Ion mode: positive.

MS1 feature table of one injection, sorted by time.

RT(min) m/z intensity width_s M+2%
13.75 427.392 4.9e1 3 -
13.76 141.988 5.6e1 17 -
13.76 488.424 4.2e1 5 -
13.77 223.994 8.7e1 18 -
13.77 412.399 5.4e1 14 -
13.77 408.369 6.2e1 5 -
13.77 550.532 4.3e1 18 -
13.77 747.556 4.2e1 4 -
13.78 154.976 6.3e1 8 -
13.79 480.452 4.2e1 5 -
13.80 542.440 5.1e1 12 -
13.80 536.518 5.1e1 6 -
13.80 394.351 4.4e1 15 -
13.80 451.405 4.2e1 5 -
13.81 410.373 1.0e2 12 -
13.81 440.362 6.4e1 8 -
13.81 366.326 4.4e1 21 -
13.82 438.405 1.1e2 7 -
13.82 141.001 5.8e1 30 -
13.82 513.445 4.5e1 4 -
13.83 466.443 4.8e1 6 -
13.83 747.565 5.7e1 24 -
13.83 492.458 4.2e1 8 -
13.83 420.364 4.2e1 15 -
13.84 186.986 7.8e1 9 -
13.84 141.990 6.0e1 5 -
13.84 498.402 5.3e1 15 -
13.84 834.617 5.0e1 18 -
13.84 578.574 4.3e1 3 -
13.84 398.377 4.3e1 9 -
13.85 526.437 7.3e1 16 -
13.85 659.520 5.3e1 20 -
13.86 158.970 5.7e1 31 -
13.86 496.465 5.0e1 5 -
13.87 476.426 5.2e1 9 -
13.87 548.520 5.2e1 16 -
13.87 615.489 4.9e1 6 -
13.88 512.423 5.6e1 6 -
13.88 571.472 4.2e1 10 -
13.88 465.425 4.2e1 5 -
13.88 790.586 8.5e1 39 -
13.88 434.386 5.3e1 7 -
13.88 556.444 5.1e1 7 -
13.90 564.545 5.4e1 14 -
13.90 536.525 4.2e1 5 -
13.91 424.389 1.2e2 13 -
13.91 464.433 5.8e1 4 -
13.91 520.485 4.9e1 14 -
13.91 574.528 4.4e1 6 -
13.92 702.538 1.2e2 53 -
13.92 410.369 8.7e1 2 -
13.92 522.496 5.9e1 5 -
13.92 437.395 5.3e1 11 -
13.92 524.516 5.0e1 8 -
13.92 492.452 4.6e1 5 -
13.93 182.970 1.3e2 38 -
13.93 460.401 4.6e1 8 -
13.94 448.398 7.5e1 6 -
13.94 527.436 4.2e1 11 -
13.94 560.513 4.1e1 6 -
13.95 584.484 4.9e1 5 -
13.95 437.397 4.5e1 4 -
13.97 410.373 9.1e1 6 -
13.98 526.431 1.0e2 4 -
13.98 592.576 4.3e1 7 -
13.99 412.397 6.8e1 10 -
13.99 512.432 5.2e1 4 -
13.99 576.550 4.7e1 12 -
13.99 475.401 4.4e1 8 -
13.99 411.374 4.1e1 11 -
14.00 494.472 6.4e1 18 -
14.00 506.473 5.2e1 20 -
14.01 746.562 1.0e2 30 -
14.01 484.389 9.4e1 37 -
14.01 141.964 6.6e1 32 -
14.01 141.003 6.3e1 4 -
14.01 538.535 5.2e1 11 -
14.01 540.442 4.6e1 8 -
14.01 616.479 4.3e1 8 -
14.01 453.425 4.2e1 3 -
14.02 524.512 6.0e1 8 -
14.02 398.382 4.4e1 9 -
14.03 550.535 6.0e1 10 -
14.03 659.509 4.7e1 3 -
14.04 141.988 6.9e1 12 -
14.04 546.497 4.5e1 23 -
14.04 454.439 4.4e1 3 -
14.05 421.359 5.5e1 13 -
14.05 186.987 8.1e1 3 -
14.05 408.366 7.2e1 16 -
14.05 427.400 5.3e1 7 -
14.05 512.415 5.1e1 12 -
14.05 703.534 4.8e1 3 -
14.06 658.514 1.4e2 42 -
14.06 571.468 7.2e1 12 -
14.06 527.440 5.9e1 6 -
14.06 542.446 5.6e1 15 -
14.06 534.502 5.6e1 9 -
14.06 366.329 4.7e1 4 -
14.06 446.373 4.5e1 8 -
14.06 335.278 4.5e1 9 -
14.07 451.407 5.7e1 4 -
14.07 474.406 5.4e1 7 -
14.08 141.001 7.3e1 28 -
14.08 790.591 6.3e1 19 -
14.08 504.461 5.4e1 9 -
14.08 616.481 4.1e1 4 -
14.09 570.465 1.3e2 22 -
14.09 436.400 9.7e1 10 -
14.09 484.390 9.0e1 10 -
14.09 396.351 6.4e1 11 -
14.09 434.382 6.1e1 7 -
14.09 615.486 5.8e1 4 -
14.09 141.991 5.7e1 5 -
14.09 659.517 5.1e1 20 -
14.09 449.394 5.1e1 20 -
14.09 437.393 5.0e1 6 -
14.09 241.890 4.5e1 13 -
14.09 549.512 4.3e1 9 -
14.10 490.441 7.1e1 20 -
14.10 494.477 6.0e1 5 -
14.10 463.414 5.0e1 4 -
14.10 335.287 4.2e1 7 -
14.10 482.412 1.1e2 13 -
14.10 412.390 7.0e1 3 -
14.10 522.506 6.0e1 21 -
14.10 576.543 5.7e1 11 -
14.10 548.525 5.6e1 6 -
14.10 592.579 4.8e1 8 -
14.11 488.423 5.9e1 9 -
14.11 566.566 5.7e1 10 -
14.11 398.382 4.4e1 3 -
14.13 186.983 9.0e1 21 -
14.13 440.424 8.9e1 8 -
14.13 538.527 6.0e1 5 -
14.13 703.542 4.9e1 6 -
14.13 420.360 4.6e1 7 -
14.13 441.422 4.4e1 5 -
14.13 380.335 4.4e1 24 -
14.13 537.511 4.4e1 10 -
14.14 448.398 7.9e1 12 -
14.14 536.515 7.6e1 10 -
14.14 534.495 7.3e1 3 -
14.14 440.359 6.6e1 9 -
14.14 564.557 6.3e1 4 -
14.14 584.486 5.5e1 13 -
14.15 746.570 9.0e1 3 -
14.15 528.429 8.1e1 4 -
14.15 466.442 7.7e1 5 -
14.15 492.458 7.3e1 21 -
14.15 566.558 5.4e1 4 -
14.15 606.585 5.1e1 9 -
14.15 594.600 4.8e1 8 -
14.16 614.490 1.6e2 38 -
14.16 550.527 6.6e1 5 -
14.16 527.449 5.6e1 4 -
14.16 486.416 4.4e1 6 -
14.16 335.282 4.3e1 11 -
14.17 434.385 5.2e1 4 -
14.17 425.400 5.1e1 7 -
14.17 747.571 4.3e1 3 -
14.18 182.968 1.3e2 5 -
14.18 466.434 1.1e2 8 -
14.18 453.415 6.3e1 7 -
14.18 493.455 5.4e1 14 -
14.18 487.387 4.3e1 5 -
14.19 438.404 1.7e2 12 -
14.19 450.412 1.4e2 17 -
14.19 661.227 9.9e1 15 -
14.19 460.395 5.4e1 22 -
14.19 618.590 4.7e1 10 -
14.20 143.966 8.8e1 68 -
14.20 562.530 6.9e1 25 -
14.20 434.377 5.8e1 9 -
14.20 588.553 4.3e1 5 -
14.21 408.365 8.2e1 11 -
14.21 141.965 7.2e1 13 -
14.21 556.458 6.0e1 10 -
14.21 592.587 5.9e1 7 -
14.21 527.437 5.5e1 8 -
14.21 502.436 5.2e1 14 -
14.21 558.503 4.5e1 7 -
14.21 608.609 4.4e1 7 -
14.21 165.993 4.3e1 27 -
14.21 604.579 6.5e1 19 -
14.21 662.233 4.9e1 12 -
14.22 453.424 7.7e1 6 -
14.22 580.575 5.3e1 10 -
14.22 491.444 5.0e1 5 -
14.22 485.390 4.7e1 8 -
14.23 500.419 4.1e1 6 -
14.24 562.537 7.0e1 3 -
14.24 494.475 6.7e1 5 -
14.24 411.368 4.9e1 4 -
14.25 514.452 4.2e1 4 -
14.26 464.429 1.3e2 19 -
14.26 496.453 1.0e2 4 -
14.26 439.408 8.1e1 21 -
14.26 366.323 4.9e1 13 -
14.26 622.630 4.4e1 4 -
